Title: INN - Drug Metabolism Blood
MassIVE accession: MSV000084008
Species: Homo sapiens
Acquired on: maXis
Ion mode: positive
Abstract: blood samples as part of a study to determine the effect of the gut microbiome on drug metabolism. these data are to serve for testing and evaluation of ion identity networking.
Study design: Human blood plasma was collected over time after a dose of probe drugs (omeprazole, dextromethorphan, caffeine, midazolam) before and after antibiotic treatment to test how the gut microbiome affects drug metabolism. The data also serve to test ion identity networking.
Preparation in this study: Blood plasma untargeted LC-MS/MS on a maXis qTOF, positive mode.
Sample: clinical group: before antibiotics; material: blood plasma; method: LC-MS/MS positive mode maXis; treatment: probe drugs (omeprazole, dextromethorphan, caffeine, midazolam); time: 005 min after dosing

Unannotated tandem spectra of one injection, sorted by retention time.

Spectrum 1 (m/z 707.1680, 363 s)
strong (>30%): 184.073 707.170
medium (5-30%): 185.076 357.066 371.102 372.098 431.088 446.121 705.591
weak (<5%): 223.075 281.054 297.080 355.063 373.104 430.084 447.121 703.567 704.576

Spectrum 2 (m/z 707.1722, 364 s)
strong (>30%): 184.073 707.165
medium (5-30%): 185.075 224.067 225.064 285.004 355.070 357.067 361.023 374.105 433.087 445.122 447.120 644.029 703.566 704.472 704.591 705.592

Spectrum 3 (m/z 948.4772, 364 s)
strong (>30%): 780.553 781.560
medium (5-30%): 164.007 284.817 477.186 478.329 590.728 597.490 598.482 610.984 617.504 696.620 721.486 722.492 782.562 805.544 806.576 904.473

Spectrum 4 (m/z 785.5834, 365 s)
strong (>30%): 184.074
medium (5-30%): 781.556 782.567 783.572 785.595

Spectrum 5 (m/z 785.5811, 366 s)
strong (>30%): 184.073 782.570
medium (5-30%): 185.077 781.557 783.570 785.592

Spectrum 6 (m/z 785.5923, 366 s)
strong (>30%): 184.074 782.568
medium (5-30%): 185.077 781.553 783.570 785.583

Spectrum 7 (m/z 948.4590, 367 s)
strong (>30%): 780.550 781.554
medium (5-30%): 181.080 184.075 575.498 597.476 721.479 722.485 782.579 804.543 805.550 948.456
weak (<5%): 493.807 535.259 722.203 729.819 747.494 887.580

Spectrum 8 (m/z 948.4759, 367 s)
strong (>30%): 721.477 780.550 781.548
medium (5-30%): 135.118 184.066 367.151 597.492 647.535 722.477 733.499 776.536 782.567 784.635 789.030 804.539 863.526 868.009 946.632

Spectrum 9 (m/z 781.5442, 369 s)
strong (>30%): 184.073
medium (5-30%): 146.982 185.079 575.501 597.485 598.490 721.476 722.477 781.556

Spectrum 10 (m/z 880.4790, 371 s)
strong (>30%): 305.982 880.480
medium (5-30%): 165.091 203.052 216.930 289.981 306.981 575.503 876.554 878.480
weak (<5%): 247.910 266.994 550.444 559.517 568.143 658.940 667.645 878.885

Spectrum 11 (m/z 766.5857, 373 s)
strong (>30%): 184.073
medium (5-30%): 101.073 155.185 627.548 628.513 629.539 758.562 766.577
weak (<5%): 118.098

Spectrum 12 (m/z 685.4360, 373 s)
strong (>30%): 685.441
medium (5-30%): 276.818 682.627
weak (<5%): 180.874 188.783 288.156 302.852 304.965 340.842 343.789 344.759 365.086 433.782 478.343 504.666 519.210 624.467 672.568

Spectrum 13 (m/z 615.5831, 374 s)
strong (>30%): 615.580
medium (5-30%): 121.099 184.074 256.052 271.322 334.909 366.696 387.777 399.208 451.993 516.194 559.511 594.049
weak (<5%): 262.256 302.821 409.037 443.036 520.230

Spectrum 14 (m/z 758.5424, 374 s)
strong (>30%): 184.074
medium (5-30%): 185.076

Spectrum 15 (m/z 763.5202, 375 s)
strong (>30%): 184.073
medium (5-30%): 101.071 185.076 186.075 759.571 760.577
weak (<5%): 125.001

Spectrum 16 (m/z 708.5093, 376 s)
strong (>30%): 184.072 607.398 663.444 664.462 708.513
medium (5-30%): 383.148 390.048 439.193 495.266 551.322 552.345 608.386 609.404 675.087 705.361 705.483 705.534 706.635

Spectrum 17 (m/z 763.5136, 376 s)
strong (>30%): 184.074
medium (5-30%): 185.076 759.573 760.576 761.573
weak (<5%): 101.070

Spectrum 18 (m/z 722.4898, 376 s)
strong (>30%): 685.436 686.436
medium (5-30%): 551.331 663.449 664.461

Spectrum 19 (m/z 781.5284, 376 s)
strong (>30%): 184.074
medium (5-30%): 146.981 575.504 597.482 721.476 722.486
weak (<5%): 598.502

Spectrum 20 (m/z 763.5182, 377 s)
strong (>30%): 184.074
medium (5-30%): 101.072 185.077 759.574 760.575 761.573

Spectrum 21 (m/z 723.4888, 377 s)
strong (>30%): 685.436 686.439
medium (5-30%): 607.378 663.457 664.452 687.450
weak (<5%): 608.401 703.446

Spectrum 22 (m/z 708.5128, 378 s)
strong (>30%): 184.075 551.327 607.397 663.454 708.514
medium (5-30%): 216.099 337.180 383.142 439.203 495.271 496.273 552.335 553.320 608.403 643.522 664.451 705.482 706.590

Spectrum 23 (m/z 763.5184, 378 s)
strong (>30%): 184.074
medium (5-30%): 101.070 185.078 186.077 759.577 760.579 761.581

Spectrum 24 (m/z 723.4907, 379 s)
strong (>30%): 663.456 685.436 686.439
medium (5-30%): 607.391 664.461 665.463
weak (<5%): 495.267 551.325

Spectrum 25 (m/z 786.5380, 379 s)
strong (>30%): 184.074 784.585
medium (5-30%): 124.087 185.076 782.571 783.564

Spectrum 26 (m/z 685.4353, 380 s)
strong (>30%): 685.436
weak (<5%): 665.441

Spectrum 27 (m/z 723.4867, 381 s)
strong (>30%): 685.434 686.440
medium (5-30%): 663.454 687.443
weak (<5%): 495.262 551.336 664.457

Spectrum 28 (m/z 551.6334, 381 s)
strong (>30%): 551.633
medium (5-30%): 158.950 211.130 265.140 266.184 271.127 275.167 297.292 298.341 300.308 344.782 399.241 435.833 438.950 519.290 519.504 549.239 549.345

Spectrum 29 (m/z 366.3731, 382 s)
strong (>30%): 366.379
medium (5-30%): 81.071 85.097 99.114 100.074 123.045 137.057 138.910 142.118 175.142 226.216 233.873 240.248 259.252 268.266 310.132 345.151 364.351

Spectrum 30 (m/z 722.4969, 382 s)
strong (>30%): 685.436
medium (5-30%): 551.327 607.393 663.452 664.458 686.437

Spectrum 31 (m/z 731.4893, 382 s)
strong (>30%): 184.073 686.437 687.440
medium (5-30%): 147.118 184.888 185.079 247.174 337.272 392.240 522.673 559.245 688.438 689.442 728.532
weak (<5%): 272.072 279.095 454.070 663.469

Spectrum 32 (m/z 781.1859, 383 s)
strong (>30%): 184.073
medium (5-30%): 146.982 575.500 597.485 598.488 721.477 722.483 781.189
weak (<5%): 185.075

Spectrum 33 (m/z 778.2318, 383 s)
strong (>30%): 146.982 184.073 597.488 721.480
medium (5-30%): 167.058 223.062 281.054 297.079 355.067 356.074 371.104 429.083 445.118 446.118 447.112 575.501 598.489 722.487

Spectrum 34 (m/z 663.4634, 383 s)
strong (>30%): 439.203 495.269 551.331 552.337 607.392 608.394 663.454
medium (5-30%): 284.816 300.128 327.077 339.850 353.258 447.718 496.265 496.315 550.411 561.035 661.547

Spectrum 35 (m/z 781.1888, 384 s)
strong (>30%): 184.073 781.188
medium (5-30%): 146.981 185.078 371.103 575.501 576.505 597.482 721.478 722.481

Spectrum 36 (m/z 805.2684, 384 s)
strong (>30%): 184.073
medium (5-30%): 146.983 185.074 602.514 623.488
weak (<5%): 590.711

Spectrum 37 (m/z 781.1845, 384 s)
strong (>30%): 184.074 781.185
medium (5-30%): 146.984 372.100 373.096 575.500 597.485 598.490 721.478 722.486
weak (<5%): 185.076 371.104 447.125 599.501

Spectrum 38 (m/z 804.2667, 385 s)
strong (>30%): 184.073
medium (5-30%): 86.096 145.959 146.981 185.074 284.812 322.245 367.283 477.275 522.651 565.692 621.494 663.459 667.314 685.543 745.475 746.475 747.496

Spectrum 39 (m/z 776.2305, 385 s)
strong (>30%): 146.980 184.072 299.067 355.069 371.102 597.488 721.479
medium (5-30%): 223.066 300.063 342.021 356.068 357.074 372.106 373.107 429.086 431.087 575.501 598.491

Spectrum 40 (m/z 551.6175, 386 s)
strong (>30%): 157.000 175.038 207.105 213.984 216.923 218.046 272.834 278.248 297.106 298.345 311.307 323.180 329.100 404.156 434.865 497.270 533.704 549.509

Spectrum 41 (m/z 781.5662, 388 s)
strong (>30%): 184.073
medium (5-30%): 146.981 575.499 597.487 598.483 721.478 722.487

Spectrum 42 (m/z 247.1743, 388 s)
strong (>30%): 124.087
medium (5-30%): 80.947 125.091 204.124 232.855
weak (<5%): 189.116

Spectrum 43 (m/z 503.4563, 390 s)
strong (>30%): 503.453
medium (5-30%): 100.916 167.916 196.102 208.878 208.904 242.844 278.920 293.169 309.096 336.945 338.880 358.970 382.942 385.197 484.485 501.201 501.428

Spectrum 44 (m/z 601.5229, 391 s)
strong (>30%): 601.526
medium (5-30%): 80.948 118.976 158.964 233.098 254.062 257.067 264.863 265.144 283.265 288.857 324.972 383.012 418.989 558.955 591.104 599.101 599.475

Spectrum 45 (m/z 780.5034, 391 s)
strong (>30%): 184.074 721.479
medium (5-30%): 86.098 146.982 575.506 597.486 598.485 599.487 722.467
weak (<5%): 185.070

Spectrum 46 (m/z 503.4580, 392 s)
strong (>30%): 503.453
medium (5-30%): 115.964 140.904 165.925 167.921 175.004 205.060 216.925 284.102 389.033 416.959 440.791 441.271 461.395 479.401 500.991 501.339 501.370

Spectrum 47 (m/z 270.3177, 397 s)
strong (>30%): 270.316

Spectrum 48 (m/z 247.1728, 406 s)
strong (>30%): 124.086
medium (5-30%): 125.093 148.088 165.111 189.121 206.143
weak (<5%): 80.948 222.876

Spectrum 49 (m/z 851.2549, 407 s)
strong (>30%): 223.061 355.070 356.071 371.102 429.092 780.553
medium (5-30%): 297.085 298.088 299.064 371.052 372.104 373.106 430.085 445.118 447.095 448.122 503.105 781.545

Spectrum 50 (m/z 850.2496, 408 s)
strong (>30%): 355.071 371.102 372.101
medium (5-30%): 281.051 297.078 299.066 341.016 356.076 357.072 359.026 374.103 429.087 430.086 445.119 446.116 780.551 781.553 816.213

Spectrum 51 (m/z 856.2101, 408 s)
strong (>30%): 856.206
medium (5-30%): 190.901 217.937 221.060 223.064 226.951 281.052 341.017 347.157 355.068 356.077 357.066 359.031 371.106 373.104 415.034 447.115 789.568

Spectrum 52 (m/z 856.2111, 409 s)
strong (>30%): 856.209
medium (5-30%): 192.900 216.927 223.061 228.881 343.016 343.768 356.072 357.063 358.064 371.104 373.098 431.085 456.703 504.066 618.464 665.024 854.593

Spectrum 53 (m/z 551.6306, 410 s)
strong (>30%): 551.630
medium (5-30%): 80.946 82.943 153.091 190.899 207.029 216.922 261.961 300.780 316.017 332.883 335.942 352.808 384.018 398.344 462.339 502.731 549.336

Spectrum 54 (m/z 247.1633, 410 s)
strong (>30%): 124.086
medium (5-30%): 80.947 165.114 189.123 229.028 247.165
weak (<5%): 125.091 148.090

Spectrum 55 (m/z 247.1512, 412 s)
strong (>30%): 124.087
medium (5-30%): 107.968 125.090 189.116
weak (<5%): 117.964 184.892 235.875

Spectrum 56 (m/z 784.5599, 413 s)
strong (>30%): 184.074 780.554 781.549
medium (5-30%): 146.982 575.503 597.500 598.488 599.493 721.486 722.488 782.564
weak (<5%): 137.152 447.344 729.473

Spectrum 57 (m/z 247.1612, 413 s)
strong (>30%): 124.087
medium (5-30%): 107.056 125.084 148.090 163.966 166.117 201.020

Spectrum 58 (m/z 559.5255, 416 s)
strong (>30%): 559.524
medium (5-30%): 77.040 132.989 178.058 178.902 190.976 223.031 267.101 272.965 284.020 284.815 327.291 342.773 393.302 431.153 458.266 476.949 493.791

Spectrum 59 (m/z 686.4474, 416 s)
strong (>30%): 191.902 207.960 216.924 314.943 326.816 333.858 392.900 449.390 476.810 477.271 481.138 495.049 518.215 519.252 575.382 620.788 627.525 670.919

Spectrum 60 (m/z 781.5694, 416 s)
strong (>30%): 184.073 721.483
medium (5-30%): 80.947 124.997 146.982 185.077 284.909 328.766 572.328 575.503 576.503 597.486 598.495 722.475 723.482
weak (<5%): 357.064 553.235 599.496

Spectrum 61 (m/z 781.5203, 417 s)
strong (>30%): 184.073 597.482 598.495 721.482 722.482
medium (5-30%): 82.943 86.096 185.080 200.947 226.022 299.193 379.922 506.683 575.520 576.509 598.950 619.185 723.480

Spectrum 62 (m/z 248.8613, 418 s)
strong (>30%): 80.949 124.087
medium (5-30%): 90.974 122.986 125.089 148.077 207.148 247.171

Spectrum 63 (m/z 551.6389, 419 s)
strong (>30%): 551.634
medium (5-30%): 90.978 218.923 226.949 263.119 296.301 298.347 327.149 340.794 386.763 391.971 472.884 490.203 511.033 527.580 548.608
weak (<5%): 82.947 158.964

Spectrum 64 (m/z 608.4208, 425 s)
strong (>30%): 608.421
medium (5-30%): 190.902 218.929 252.878 269.100 271.981 283.267 293.043 342.777 354.273 365.113 394.375 470.195 495.007 559.046 604.529 605.488 606.454

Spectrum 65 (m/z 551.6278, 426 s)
strong (>30%): 551.632
medium (5-30%): 80.947 83.079 298.342 450.388
weak (<5%): 96.921 216.923 247.953 258.810 366.974 390.218 430.929 437.214 461.287 492.228 505.117 549.258 549.920

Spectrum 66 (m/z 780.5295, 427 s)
strong (>30%): 146.980 184.074 597.483 721.474
medium (5-30%): 117.089 288.027 307.893 427.767 441.967 465.244 575.512 576.503 577.496 585.659 598.493 599.488 721.366 722.480

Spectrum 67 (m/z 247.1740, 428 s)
strong (>30%): 124.087
medium (5-30%): 165.111 206.129 206.152

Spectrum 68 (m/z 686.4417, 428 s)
strong (>30%): 686.446
medium (5-30%): 80.948 190.906 218.852 221.080 284.820 349.201 422.812 453.060 517.274 564.742 569.373 616.567 631.327 635.740 683.307 683.400 683.502

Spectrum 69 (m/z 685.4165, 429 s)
strong (>30%): 80.947 198.861 228.067 270.175 308.090 343.011 359.033 361.165 430.022 457.829 549.043 565.035 569.380 595.827 665.483 682.072 682.505 683.532

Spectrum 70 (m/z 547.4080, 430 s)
strong (>30%): 163.000 190.966 208.890 210.880 216.923 285.928 305.141 317.320
medium (5-30%): 193.016 218.922 256.808 271.864 305.943 306.145 363.852 544.283 545.164 545.389

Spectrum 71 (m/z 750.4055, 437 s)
strong (>30%): 709.384 710.375 711.383 712.380
medium (5-30%): 164.008 206.894 299.131 326.004 371.165 376.746 380.762 413.018 414.190 439.144 548.720 695.352 746.549 747.511

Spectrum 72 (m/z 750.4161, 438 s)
strong (>30%): 709.383 710.386 711.382 712.386
medium (5-30%): 80.947 151.022 329.002 344.921 354.981 360.867 427.189 491.226 541.004 545.390 693.340 711.284 713.375 747.237

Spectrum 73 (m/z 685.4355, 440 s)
strong (>30%): 685.435
medium (5-30%): 184.891 187.994 206.897 216.917 352.799 374.939 380.771 465.035 468.764 515.665 518.124 523.872 604.997 617.979 627.391 646.993
weak (<5%): 177.011

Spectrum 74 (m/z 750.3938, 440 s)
strong (>30%): 709.378 710.380 711.383
medium (5-30%): 80.948 117.959 175.113 189.045 209.129 220.100 269.100 412.852 471.154 487.193 546.907 597.258 693.348 712.364 713.390
